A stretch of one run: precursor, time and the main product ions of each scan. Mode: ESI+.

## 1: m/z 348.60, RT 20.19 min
107.0834, 1000
109.0610, 850
109.0639, 778
119.0837, 978
123.0769, 756
131.0840, 770
135.0793, 755
145.0990, 782
147.0776, 764
157.0990, 831
171.1184, 792
173.0946, 883
199.1099, 751
225.1264, 729

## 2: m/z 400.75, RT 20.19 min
135.0777, 855
135.0809, 693
137.0953, 711
159.0795, 851
171.1165, 729
173.0909, 731
173.0946, 1000
177.0904, 740
213.1240, 751
225.1264, 701
375.1801, 710
377.1542, 719
387.1796, 688
399.1745, 699

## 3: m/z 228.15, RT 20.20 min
91.0536, 40
105.0678, 61
119.0837, 46
128.0605, 33
129.0697, 38
131.0856, 35
143.0852, 40
145.0974, 33
148.0172, 79
201.1376, 103
202.1424, 127
203.1496, 118
204.1594, 1000
205.1616, 90

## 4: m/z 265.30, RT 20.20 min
105.0664, 793
105.0693, 885
117.0670, 592
119.0853, 994
129.0649, 593
129.0681, 678
131.0840, 726
143.0836, 955
145.0990, 657
157.0972, 1000
159.0777, 599
159.1149, 795
171.1147, 768
191.0688, 777

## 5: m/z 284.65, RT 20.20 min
105.0678, 1000
105.0707, 778
119.0837, 867
132.0614, 954
132.0663, 964
133.0976, 770
135.0793, 742
145.1007, 897
157.1007, 840
159.0795, 924
159.1131, 796
160.0584, 751
185.0927, 725
187.1113, 989

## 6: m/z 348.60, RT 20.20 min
107.0834, 789
119.0822, 975
119.0853, 854
123.0800, 707
131.0840, 648
133.0992, 656
135.0760, 704
135.0809, 709
145.0974, 788
147.0776, 753
149.0935, 650
157.0990, 1000
171.1147, 696
225.1264, 683

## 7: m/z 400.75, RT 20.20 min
109.0624, 776
119.0822, 847
119.0853, 843
135.0760, 834
135.0793, 879
145.0990, 827
173.0927, 798
173.0964, 828
197.1299, 787
205.1294, 1000
211.1121, 881
229.1209, 800
239.1437, 781
383.1817, 788

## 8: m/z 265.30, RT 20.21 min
105.0677, 781
107.0848, 616
117.0684, 553
119.0836, 786
131.0838, 685
133.0991, 639
143.0834, 708
145.0955, 570
145.1023, 605
157.0970, 634
157.1006, 756
159.1147, 636
191.0686, 1000
191.0724, 889

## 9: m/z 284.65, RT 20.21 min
105.0706, 862
119.0821, 997
119.0852, 1000
131.0822, 687
132.0629, 836
133.0975, 717
133.1007, 635
135.0808, 661
143.0834, 726
145.0989, 953
157.0988, 767
157.1023, 664
169.1004, 671
173.0926, 748

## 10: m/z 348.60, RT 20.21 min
105.0677, 804
119.0836, 908
133.0991, 840
135.0791, 873
143.0834, 1000
145.0989, 866
157.0988, 796
159.1147, 989
161.0936, 994
173.0926, 743
187.1092, 797
189.0866, 780
199.1117, 834
213.1238, 769

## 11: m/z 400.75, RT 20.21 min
107.0833, 725
123.0768, 660
135.0775, 1000
149.0950, 965
159.0811, 874
203.1054, 657
205.1312, 698
229.1186, 703
245.1158, 761
255.1356, 663
375.1743, 743
375.1825, 944
387.1848, 675
389.1541, 683

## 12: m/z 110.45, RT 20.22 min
55.9338, 1000
56.9399, 147
57.9337, 346
58.0641, 961
59.0708, 284
59.9285, 145
60.9851, 71
62.9277, 179
65.0377, 105
71.9272, 72
72.9356, 417
77.0358, 170
81.9367, 875
91.0536, 151

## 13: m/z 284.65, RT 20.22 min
105.0692, 612
109.0623, 629
119.0836, 823
131.0822, 684
132.0645, 667
133.1007, 1000
143.0800, 664
143.0834, 612
145.0972, 771
145.1023, 659
157.1023, 667
159.1130, 643
159.1165, 692
173.0944, 651

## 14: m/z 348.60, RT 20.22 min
119.0836, 1000
121.0990, 724
133.0991, 733
135.0775, 727
135.0808, 681
145.0989, 738
157.1006, 869
159.0775, 709
161.0918, 762
171.1145, 690
173.0944, 683
183.1171, 753
197.1317, 823
329.1776, 695

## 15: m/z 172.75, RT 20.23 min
68.0229, 106
77.0371, 38
79.0038, 108
91.0523, 68
103.9985, 140
105.0664, 47
105.0693, 55
110.0455, 80
115.0540, 40
119.0838, 35
129.0681, 35
146.0222, 1000
148.0172, 145
165.9751, 89

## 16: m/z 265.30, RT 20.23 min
105.0693, 812
107.0849, 649
119.0822, 983
119.0868, 798
129.0665, 831
143.0853, 960
145.0991, 968
157.0972, 982
157.1025, 889
163.0724, 661
171.1147, 787
171.1184, 670
173.1297, 670
191.0688, 1000

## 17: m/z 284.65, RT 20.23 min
105.0678, 721
119.0822, 1000
131.0824, 567
133.0976, 528
133.1009, 604
143.0836, 576
145.0974, 540
145.1008, 628
157.1007, 663
160.0620, 606
169.0988, 532
171.1147, 635
171.1184, 570
189.1254, 522

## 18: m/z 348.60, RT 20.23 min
107.0834, 1000
107.0863, 538
119.0838, 730
121.0991, 568
131.0840, 597
133.0992, 727
135.0793, 632
143.0836, 577
145.1008, 555
157.0990, 665
159.0795, 557
161.0974, 606
171.1111, 588
175.1100, 544

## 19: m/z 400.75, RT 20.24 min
107.0849, 861
109.0625, 788
109.0991, 852
123.0785, 871
135.0777, 905
159.1149, 800
173.0946, 873
187.1113, 807
215.1044, 973
373.1706, 1000
375.1666, 853
385.1905, 799
385.1960, 904
387.1769, 804

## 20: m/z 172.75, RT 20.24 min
68.0229, 91
77.0384, 33
79.0051, 112
91.0537, 73
103.9999, 141
105.0678, 58
110.0455, 69
115.0525, 49
119.0838, 38
128.0605, 42
129.0665, 35
146.0222, 1000
148.0172, 135
165.9769, 71

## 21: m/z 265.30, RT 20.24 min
105.0693, 808
119.0838, 1000
131.0824, 658
133.1009, 604
143.0802, 746
145.0991, 759
155.0819, 611
157.0955, 623
157.1007, 819
159.0777, 524
159.1131, 617
169.0970, 610
171.1147, 584
191.0649, 661

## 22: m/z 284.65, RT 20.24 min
105.0678, 836
107.0820, 669
119.0838, 1000
131.0807, 625
132.0647, 902
133.0976, 686
145.0957, 685
145.0991, 812
157.0990, 891
159.0777, 692
161.0938, 626
169.1006, 631
171.1129, 653
175.1100, 659

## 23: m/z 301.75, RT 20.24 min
105.0664, 683
105.0707, 693
119.0853, 605
131.0824, 803
133.0636, 700
133.0976, 708
133.1025, 636
145.0991, 655
157.1007, 1000
169.0970, 591
173.0946, 590
183.1173, 632
189.0887, 664
193.1001, 586

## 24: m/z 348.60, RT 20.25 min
119.0822, 817
119.0853, 826
123.0769, 756
123.0800, 858
131.0840, 811
133.0976, 775
133.1009, 915
135.0793, 836
145.1008, 1000
157.0972, 861
159.1149, 778
161.0956, 778
183.1154, 849
199.1080, 764

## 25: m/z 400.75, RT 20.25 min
119.0822, 802
123.0800, 929
133.1009, 898
135.0760, 760
159.1167, 713
161.0956, 711
163.0724, 839
173.0965, 826
205.1274, 709
209.1401, 699
213.1302, 773
375.1775, 763
387.1824, 1000
389.1656, 730

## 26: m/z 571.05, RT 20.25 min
485.3004, 104
497.2304, 131
497.2367, 105
515.2440, 1000
515.2503, 992
516.2291, 167
516.2419, 269
516.2482, 446
516.2546, 268
516.2642, 225
517.2407, 108
521.2748, 169
521.2844, 212
521.2940, 140

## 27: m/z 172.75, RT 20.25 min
57.0682, 37
68.0240, 112
77.0383, 34
79.0050, 108
91.0523, 74
103.9984, 151
105.0678, 72
110.0454, 82
115.0524, 40
119.0821, 39
128.0620, 43
146.0221, 1000
148.0171, 135
165.9750, 85

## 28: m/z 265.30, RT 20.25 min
105.0692, 812
119.0837, 1000
129.0648, 588
131.0823, 686
143.0835, 637
145.0990, 609
157.1006, 939
169.1005, 593
171.1146, 590
173.0926, 602
183.1134, 595
191.0667, 640
211.0732, 715
211.0772, 673

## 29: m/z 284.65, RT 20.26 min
105.0692, 909
107.0834, 493
119.0837, 1000
131.0839, 586
132.0630, 722
132.0662, 475
133.1008, 512
135.0775, 489
142.0743, 479
143.0851, 727
145.0990, 740
157.1006, 655
159.1148, 578
161.0937, 509

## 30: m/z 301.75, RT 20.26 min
105.0678, 690
107.0819, 573
119.0821, 642
119.0852, 1000
131.0839, 637
145.0973, 868
157.0971, 634
157.1006, 595
161.0937, 602
169.0968, 593
187.1092, 596
276.1296, 538
276.1342, 878
276.1389, 785

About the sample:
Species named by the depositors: Water
Material: drinking water passive sampler extract
Method: in-house method, reversed-phase LC-HRMS
